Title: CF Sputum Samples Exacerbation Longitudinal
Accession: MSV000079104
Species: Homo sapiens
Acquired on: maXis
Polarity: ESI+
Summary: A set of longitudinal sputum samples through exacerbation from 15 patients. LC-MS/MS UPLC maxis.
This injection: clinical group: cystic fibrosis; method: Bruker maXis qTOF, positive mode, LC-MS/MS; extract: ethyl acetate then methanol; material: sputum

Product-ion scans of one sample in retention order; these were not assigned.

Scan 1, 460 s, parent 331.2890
95.086:66 97.102:34 109.102:100 111.119:19 119.091:22 122.946:18 123.117:42 125.096:24 131.002:21 135.117:29 143.086:20 172.124:19 175.116:25 189.125:21 236.907:24 259.056:18 295.195:36 296.904:25

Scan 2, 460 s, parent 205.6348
95.086:9 98.977:19 100.993:37 109.103:10 112.990:17 113.995:9 115.030:9 125.989:8 128.988:9 131.004:100 132.009:9 134.994:10 136.004:9 139.095:11 149.015:35 151.046:9 164.970:11 189.076:8

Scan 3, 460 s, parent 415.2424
95.087:7 104.107:7 131.005:15 137.022:12 149.013:6 163.015:9 250.952:6 273.000:6 295.198:65 296.200:12 313.209:100 314.212:11 331.218:91 332.221:10 333.220:7 335.224:9 349.239:9 413.329:61

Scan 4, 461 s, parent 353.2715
98.973:42 112.027:40 131.005:74 131.094:48 134.999:46 163.091:43 184.071:43 205.199:43 230.932:40 248.954:48 252.863:57 267.166:49 276.889:66 295.197:100 312.926:45 313.212:68 317.198:41 331.218:41

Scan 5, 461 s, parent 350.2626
95.087:20 112.028:100 121.034:16 131.003:58 131.085:15 149.014:22 223.051:30 231.147:65 240.153:17 287.920:15 295.201:22 311.159:14 313.206:47 314.210:34 321.894:15 331.221:55 332.219:16 350.268:16

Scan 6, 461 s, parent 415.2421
135.117:15 163.020:20 222.022:16 295.197:77 296.204:35 309.872:15 313.207:41 314.215:31 314.379:14 319.192:16 322.866:15 331.220:100 332.222:26 337.215:27 338.236:20 349.230:17 367.199:21 413.328:49

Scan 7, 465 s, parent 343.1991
105.005:12 105.070:21 107.089:13 110.977:28 135.114:14 147.015:18 161.011:12 163.112:12 169.046:12 171.034:20 183.041:12 193.057:23 197.065:12 211.063:17 221.030:12 223.063:20 263.101:16 343.200:100

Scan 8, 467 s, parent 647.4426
176.142:21 226.954:19 278.918:21 301.106:19 324.836:21 343.192:100 344.215:25 346.381:21 362.229:28 362.930:18 367.174:21 374.313:25 379.279:19 401.835:19 428.308:21 564.424:25 587.246:19 625.810:22

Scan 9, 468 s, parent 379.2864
97.099:43 135.001:40 136.932:41 210.966:40 241.070:39 252.952:39 261.117:40 264.276:39 266.898:38 276.887:46 284.876:41 294.899:100 299.909:48 310.919:65 322.208:42 331.927:45 337.210:43 340.230:41

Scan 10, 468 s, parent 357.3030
95.084:54 96.090:42 108.087:49 109.097:78 111.117:43 121.101:100 135.118:47 179.182:45 195.183:45 200.911:40 231.002:43 235.140:45 240.922:50 247.255:41 268.129:47 283.148:41 337.208:58 339.236:41

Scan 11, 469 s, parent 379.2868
95.090:16 155.980:22 163.152:15 184.074:15 191.971:16 193.090:15 207.136:18 232.948:15 240.033:14 270.277:18 276.894:19 293.189:16 293.898:15 294.915:16 319.199:55 320.197:31 337.209:100 338.207:21

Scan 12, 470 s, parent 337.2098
105.004:24 122.946:17 135.117:16 153.024:17 176.991:21 189.009:27 201.959:16 244.995:20 259.877:18 274.894:16 276.901:17 277.885:17 296.911:19 312.911:28 313.202:18 319.198:82 321.218:19 337.207:100

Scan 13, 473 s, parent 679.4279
124.999:6 150.127:27 151.088:7 184.075:100 185.077:5 226.954:5 325.209:6 404.084:6 428.885:7 474.826:5 491.356:5 506.362:6 553.261:5 562.850:5 565.781:5 617.162:5 626.781:5 679.431:14

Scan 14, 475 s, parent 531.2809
95.051:8 111.044:10 119.087:100 119.107:12 120.089:29 129.058:8 133.063:22 133.100:8 134.108:9 135.081:11 159.120:13 177.093:9 187.105:8 235.145:9 239.170:9 263.132:12 330.879:8 415.838:10

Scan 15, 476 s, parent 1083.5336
157.103:12 310.934:10 316.996:10 366.149:13 522.213:8 553.263:100 554.263:65 554.374:9 555.278:16 556.264:14 669.626:9 792.563:9 803.425:8 814.786:8 863.648:11 958.752:15 981.426:9 1035.073:10

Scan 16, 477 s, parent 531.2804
119.088:100 120.095:19 133.063:34 135.006:20 177.091:16 193.090:20 194.940:13 199.118:14 205.087:16 207.102:14 244.105:16 247.164:13 264.142:13 281.136:14 308.888:17 317.202:13 372.882:13 422.783:14

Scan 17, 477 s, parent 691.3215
184.077:76 184.101:12 185.075:15 186.089:15 220.932:16 226.957:15 246.942:18 256.006:14 350.907:12 365.156:12 405.842:12 503.889:12 512.791:14 551.720:15 562.812:13 586.450:18 679.499:17 691.320:100

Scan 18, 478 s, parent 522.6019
137.050:8 178.163:7 184.074:7 217.071:11 270.317:9 292.899:8 326.377:8 346.344:7 362.767:9 366.385:7 373.286:8 410.879:12 434.874:8 443.403:10 455.338:10 456.226:8 456.337:8 522.600:100

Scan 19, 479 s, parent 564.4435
104.108:100 125.003:15 158.970:16 165.001:15 184.075:57 218.002:18 219.173:15 226.957:18 240.097:17 301.103:17 312.977:17 329.873:15 344.202:16 391.144:18 402.868:19 452.780:18 521.471:15 562.892:25

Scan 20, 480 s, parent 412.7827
104.107:100 184.077:53 197.982:50 230.931:46 274.099:54 300.887:47 301.146:50 312.037:50 314.217:50 319.193:83 321.213:80 323.217:44 331.215:50 337.208:85 343.206:45 355.811:45 359.248:50 372.774:58

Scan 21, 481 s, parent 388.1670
99.045:15 147.120:100 148.120:26 149.018:15 161.134:19 167.044:16 189.165:16 232.932:17 248.132:15 248.198:15 333.164:15 338.349:15 356.273:16 365.144:15 365.171:16 365.658:16 376.665:15 386.302:20

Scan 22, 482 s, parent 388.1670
108.084:15 119.091:15 133.102:18 147.119:100 193.092:15 233.045:13 275.148:25 330.246:13 345.214:17 345.242:13 352.373:13 356.134:13 362.264:13 365.153:34 365.285:13 366.145:16 366.671:15 371.258:13

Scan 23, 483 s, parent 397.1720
107.087:12 121.100:12 133.111:14 147.119:100 154.946:12 189.167:12 202.896:11 286.932:13 307.205:17 338.199:13 345.210:19 347.122:14 356.134:15 356.144:14 365.146:50 365.194:14 374.159:16 377.148:12

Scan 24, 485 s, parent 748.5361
107.087:23 146.984:38 184.075:100 185.079:26 266.289:25 363.291:24 364.261:25 385.279:79 386.282:48 389.312:26 553.271:20 571.728:19 603.539:20 604.550:37 605.549:42 607.513:19 611.558:24 700.503:25

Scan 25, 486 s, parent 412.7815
109.100:41 181.025:35 258.047:31 275.168:31 296.209:35 313.204:58 319.200:74 335.146:54 337.211:100 345.248:34 355.218:65 357.228:34 361.226:32 362.758:38 371.167:56 372.279:36 380.755:34 381.165:32

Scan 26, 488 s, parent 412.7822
195.974:35 220.932:39 265.256:47 278.257:36 319.198:98 337.209:100 338.207:83 338.858:35 341.235:34 343.198:51 348.016:38 354.866:33 355.221:33 360.250:35 371.239:45 372.281:39 388.887:34 389.276:37

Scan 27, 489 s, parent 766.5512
146.002:39 164.014:65 184.074:96 185.078:30 356.082:30 377.133:28 397.217:31 417.240:27 425.323:27 625.520:100 626.545:29 627.543:84 628.538:37 629.714:27 671.074:30 700.514:38 710.536:42 727.482:27

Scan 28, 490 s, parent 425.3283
98.973:19 121.102:21 230.926:26 275.165:21 280.072:25 295.193:68 296.192:20 313.205:100 314.212:57 317.209:23 318.209:21 320.204:31 331.220:68 332.222:27 335.205:19 337.201:20 377.114:19 400.209:20

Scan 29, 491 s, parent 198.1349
97.998:37 137.966:35 138.955:49 139.955:44 140.962:51 152.963:47 156.179:22 156.964:27 157.960:47 158.972:100 162.863:16 174.970:53 176.983:91 185.121:39 194.903:24

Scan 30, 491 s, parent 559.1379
123.041:5 181.084:4 251.173:4 288.921:6 297.244:4 301.215:100 302.217:23 302.981:5 303.216:10 313.170:5 319.225:7 382.832:5 433.303:5 482.853:4 497.139:5 513.715:4 514.131:6 559.138:17

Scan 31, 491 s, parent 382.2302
184.936:15 195.069:15 199.067:12 205.076:13 215.181:13 251.125:16 279.218:12 295.197:70 296.198:19 297.213:14 304.188:13 313.209:80 313.329:13 314.212:28 331.222:100 332.225:19 333.254:12 341.251:13

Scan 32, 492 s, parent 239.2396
86.978:5 95.090:64 96.090:56 97.970:32 121.100:49 132.083:62 132.995:41 133.091:51 134.943:100 145.099:44 153.959:40 163.977:42

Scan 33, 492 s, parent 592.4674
104.108:100 105.112:21 125.001:23 155.037:14 181.086:16 184.075:34 295.198:59 296.203:14 313.208:73 314.215:19 314.704:18 315.208:14 331.218:100 332.222:43 337.236:17 589.432:15 590.465:49 592.471:18

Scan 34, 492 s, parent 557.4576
97.099:6 158.967:5 162.949:6 257.253:10 289.158:5 300.682:6 301.215:100 302.224:29 303.040:5 308.908:7 309.917:7 331.225:10 336.226:5 358.022:5 369.018:7 409.310:6 465.265:6 550.188:5

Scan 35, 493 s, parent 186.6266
84.963:43 116.972:34 134.101:100 139.020:49 143.078:46 143.993:48 149.123:85 170.086:41 180.027:22

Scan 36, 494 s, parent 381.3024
112.032:52 131.005:47 190.966:60 223.053:48 257.071:57 263.163:53 275.158:75 279.224:48 280.229:47 281.865:55 291.902:70 295.214:52 314.210:77 331.215:88 331.224:100 339.218:64 341.235:50 363.238:53

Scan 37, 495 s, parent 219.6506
95.088:23 97.099:23 98.977:22 100.987:16 107.091:24 109.100:25 112.992:24 118.950:24 119.037:18 131.002:100 132.003:16 134.946:21 134.999:18 149.013:62 162.097:22 167.024:47 176.150:20 215.199:17

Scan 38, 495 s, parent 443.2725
131.003:16 137.018:8 149.137:9 186.945:8 195.021:9 213.977:9 254.131:9 323.230:69 324.233:17 329.126:8 341.242:92 342.241:32 359.250:100 360.258:29 361.255:10 377.255:15 415.273:8 420.037:8

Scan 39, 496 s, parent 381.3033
103.024:29 112.028:73 119.006:30 121.032:36 131.003:81 149.014:44 223.052:58 240.144:30 291.158:32 323.230:43 327.226:39 331.214:46 341.238:62 343.249:33 344.269:33 357.233:30 359.250:47 360.251:100

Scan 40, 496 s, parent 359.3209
95.087:88 103.074:29 109.102:100 110.104:28 111.118:29 123.118:95 131.003:25 135.124:27 137.134:29 161.062:36 162.964:28 217.133:31 285.286:25 295.781:26 314.214:32 324.219:28 339.221:28 342.246:28

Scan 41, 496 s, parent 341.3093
109.102:100 111.078:44 112.992:56 131.003:43 135.117:55 149.013:43 165.128:42 206.898:45 210.172:46 215.085:32 227.107:55 252.914:44 269.137:47 302.126:27 313.209:38 319.200:31 323.231:38 331.227:34

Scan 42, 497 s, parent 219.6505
95.088:15 97.101:11 98.975:24 100.994:18 112.992:56 116.003:14 123.116:14 131.002:100 135.101:13 135.117:15 143.030:11 149.014:51 149.984:10 150.021:11 167.024:25 182.006:12 201.060:10 216.975:14

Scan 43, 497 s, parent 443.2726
125.024:11 131.003:13 155.036:12 162.952:13 191.104:11 197.037:11 323.229:68 324.229:21 337.208:11 341.243:100 342.249:38 343.255:26 359.252:78 360.256:20 369.753:12 374.837:11 391.277:13 428.840:12

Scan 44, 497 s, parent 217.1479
86.978:20 97.103:18 98.978:19 109.104:21 112.990:24 118.963:15 131.002:100 138.125:4 147.100:21 149.015:28 152.953:21 157.026:18 163.028:25 167.024:39 193.026:21 201.215:7

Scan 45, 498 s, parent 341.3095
109.100:15 112.991:16 124.994:17 131.001:26 153.032:11 157.056:14 196.225:18 209.090:17 227.092:17 269.150:22 275.135:15 278.901:12 283.151:14 301.163:13 321.212:54 322.226:11 323.227:15 339.228:100

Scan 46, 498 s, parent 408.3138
108.041:8 121.104:9 123.064:9 137.089:10 142.027:14 184.069:10 250.183:26 261.149:8 321.212:50 322.218:18 323.216:11 331.223:12 339.224:100 340.227:27 341.231:20 346.425:9 357.236:30 388.276:8

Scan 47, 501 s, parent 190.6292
106.904:25 115.028:24 123.966:33 134.096:28 148.112:26 149.122:100 149.933:15 150.128:24 173.121:26 179.987:39 181.051:18

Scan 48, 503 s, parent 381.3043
95.090:34 109.103:25 112.030:75 113.028:27 131.003:100 132.007:26 149.014:32 215.108:22 223.056:45 295.206:23 323.233:55 324.233:37 331.234:24 341.239:96 342.243:49 343.236:33 360.250:29 363.321:24

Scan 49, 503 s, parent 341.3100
89.060:50 94.074:71 95.086:100 97.106:72 98.108:57 109.102:94 111.082:50 111.117:48 121.102:54 123.120:85 125.096:58 131.108:59 137.137:62 145.130:57 153.133:56 167.024:55 171.032:54 201.193:48

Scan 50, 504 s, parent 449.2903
90.977:61 123.041:30 134.992:37 137.022:38 158.997:28 163.152:30 271.119:36 316.221:40 328.234:28 329.246:77 341.248:34 344.856:29 350.240:33 381.306:100 382.308:80 383.311:29 413.148:34 418.069:32

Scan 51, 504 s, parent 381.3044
97.066:36 109.100:78 112.029:38 114.025:39 149.015:51 175.955:34 209.068:31 223.051:89 228.176:34 235.109:36 240.169:36 323.231:62 324.239:50 333.218:33 341.237:100 342.252:44 359.252:72 365.251:33

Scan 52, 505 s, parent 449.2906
90.978:22 118.924:21 125.005:23 142.139:22 193.084:20 198.966:18 329.242:24 330.235:23 336.879:25 345.233:44 346.251:18 347.237:27 360.244:24 381.301:100 382.306:22 383.313:46 404.845:21 431.234:22

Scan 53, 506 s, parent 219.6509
98.975:26 99.080:28 100.991:62 112.992:30 116.983:23 119.000:26 131.002:100 132.006:31 134.948:23 134.994:35 149.013:99 156.057:23 170.967:27 176.126:20 190.136:27 200.928:25 203.134:21

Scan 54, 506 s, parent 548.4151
121.106:8 140.965:9 142.031:12 155.014:13 264.275:9 359.249:13 371.271:8 376.398:100 377.409:28 394.411:17 395.408:12 399.297:10 400.313:12 409.411:8 450.297:9 474.360:21 475.389:8 530.402:18

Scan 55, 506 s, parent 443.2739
112.990:9 119.008:11 221.128:9 258.138:9 285.124:11 302.898:9 322.141:9 323.229:38 324.230:10 330.011:10 331.220:16 341.241:100 359.253:51 360.253:16 377.276:11 378.259:9 400.775:8 441.354:11

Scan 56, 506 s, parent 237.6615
97.992:11 98.977:30 100.990:16 109.100:17 112.994:15 123.119:17 125.098:13 131.003:100 149.014:36 170.031:18 175.029:17 180.174:11 182.119:18 183.129:17 184.144:17 185.912:12 193.151:18 209.109:16

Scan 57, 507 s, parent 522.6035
184.077:3 185.077:2 222.910:1 270.320:1 276.090:1 278.084:1 292.137:1 339.286:1 353.258:1 371.266:3 371.291:2 371.396:2 378.797:2 385.188:1 449.243:1 516.312:1 517.883:1 522.603:100

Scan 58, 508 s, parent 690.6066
98.063:18 101.059:15 184.080:16 212.020:18 256.054:20 284.137:18 294.946:14 329.729:18 332.295:71 333.291:24 362.851:15 368.166:15 381.304:100 382.305:31 521.468:14 549.539:15 550.949:15 551.533:20

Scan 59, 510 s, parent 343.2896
95.089:13 125.134:22 140.960:23 166.071:20 184.076:100 184.117:20 201.074:9 202.887:17 209.100:19 239.882:21 240.221:13 264.270:72 265.274:14 266.278:10 278.928:19 296.891:17 341.273:9 341.299:33

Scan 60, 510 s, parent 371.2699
104.109:29 162.950:40 170.057:29 224.097:23 252.193:25 258.074:24 264.277:40 265.146:27 285.176:32 302.953:24 314.214:26 331.234:27 356.886:29 362.263:100 362.722:36 362.771:26 368.434:23 371.266:61

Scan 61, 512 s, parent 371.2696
104.107:29 180.969:28 184.074:38 240.038:34 244.133:35 261.159:37 262.153:30 265.276:38 266.154:30 268.181:29 303.237:32 350.750:29 362.265:82 362.765:28 363.268:31 368.224:29 369.435:100 371.268:76

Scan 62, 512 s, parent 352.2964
111.119:3 113.051:4 123.108:3 125.002:5 184.076:100 185.080:7 186.077:4 210.114:3 239.229:3 250.127:3 256.263:10 264.272:59 265.272:14 280.919:3 309.205:4 331.223:4 331.310:3 350.190:3

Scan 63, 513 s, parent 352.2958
95.084:3 107.089:3 109.099:3 113.134:3 121.104:2 123.123:3 125.002:8 166.069:2 184.076:100 185.080:9 186.072:2 222.230:2 250.127:2 256.264:12 257.271:4 264.273:62 265.274:16 266.274:3

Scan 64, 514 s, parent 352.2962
86.099:3 114.125:3 125.000:11 127.005:3 166.069:3 184.076:100 185.079:15 186.072:2 222.224:3 256.267:6 257.275:3 264.272:63 265.276:22 285.888:3 306.190:2 309.210:2 310.903:2 322.909:3

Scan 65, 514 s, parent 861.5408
104.107:15 204.088:13 226.956:22 265.963:14 283.026:15 474.384:13 522.617:21 583.504:16 666.489:25 667.504:13 668.509:14 715.740:13 725.563:100 726.571:51 727.565:22 728.515:15 796.608:14 859.532:18

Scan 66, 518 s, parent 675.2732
184.078:18 200.953:10 378.928:6 407.147:29 408.153:12 409.142:10 411.273:6 428.885:6 472.410:6 476.836:7 508.259:9 508.770:7 550.926:10 581.741:7 613.435:6 642.934:16 654.291:7 675.272:100

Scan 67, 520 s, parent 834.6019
104.107:40 106.125:58 145.053:28 184.074:92 236.242:61 264.274:29 282.282:40 284.218:25 361.294:25 372.275:33 474.472:29 492.483:100 493.487:36 654.532:30 725.556:30 771.467:27 816.585:56 831.588:50

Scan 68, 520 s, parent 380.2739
161.158:23 184.074:96 186.083:47 198.184:43 249.033:66 264.275:61 278.901:74 299.892:87 310.938:61 313.089:41 313.893:73 342.223:60 360.263:31 369.282:100 369.902:77 372.294:59 378.321:80 378.413:59

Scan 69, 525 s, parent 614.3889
138.057:61 139.060:44 141.097:32 168.067:89 186.078:100 189.988:35 204.089:82 205.101:42 264.272:68 364.730:32 366.142:52 502.504:38 520.513:98 522.510:33 529.808:37 551.314:30 571.924:32 576.912:41

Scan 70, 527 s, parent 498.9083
146.992:43 155.074:33 158.966:79 181.084:40 226.958:100 227.960:43 230.926:30 281.183:34 322.866:28 336.912:30 342.886:41 360.844:29 406.268:32 450.302:44 454.374:34 495.822:35 496.559:35 497.322:51

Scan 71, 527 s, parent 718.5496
95.084:6 105.938:8 146.987:8 150.138:8 156.936:8 164.008:6 184.076:100 185.078:7 199.987:7 310.924:7 378.911:9 542.578:6 575.513:10 576.494:7 577.526:40 578.531:22 584.428:6 666.479:7

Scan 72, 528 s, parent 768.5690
164.010:28 183.085:16 184.075:100 203.177:14 226.951:18 280.282:14 413.275:16 424.901:13 459.232:14 542.498:17 625.523:17 627.575:13 666.495:20 709.516:24 710.502:14 723.510:16 725.562:34 766.557:27

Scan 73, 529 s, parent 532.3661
249.155:33 259.018:43 326.934:34 329.248:32 361.911:42 371.258:30 389.787:37 395.240:32 405.790:39 409.282:31 410.265:36 425.829:33 499.792:38 529.377:30 529.583:30 530.394:33 530.848:34 532.364:100

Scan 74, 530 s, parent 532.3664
122.059:28 123.939:29 140.962:31 184.077:28 211.099:34 226.960:31 329.245:92 332.220:27 371.265:86 371.767:64 371.849:29 374.741:32 380.280:33 390.789:27 391.246:34 397.242:29 466.228:47 532.365:100
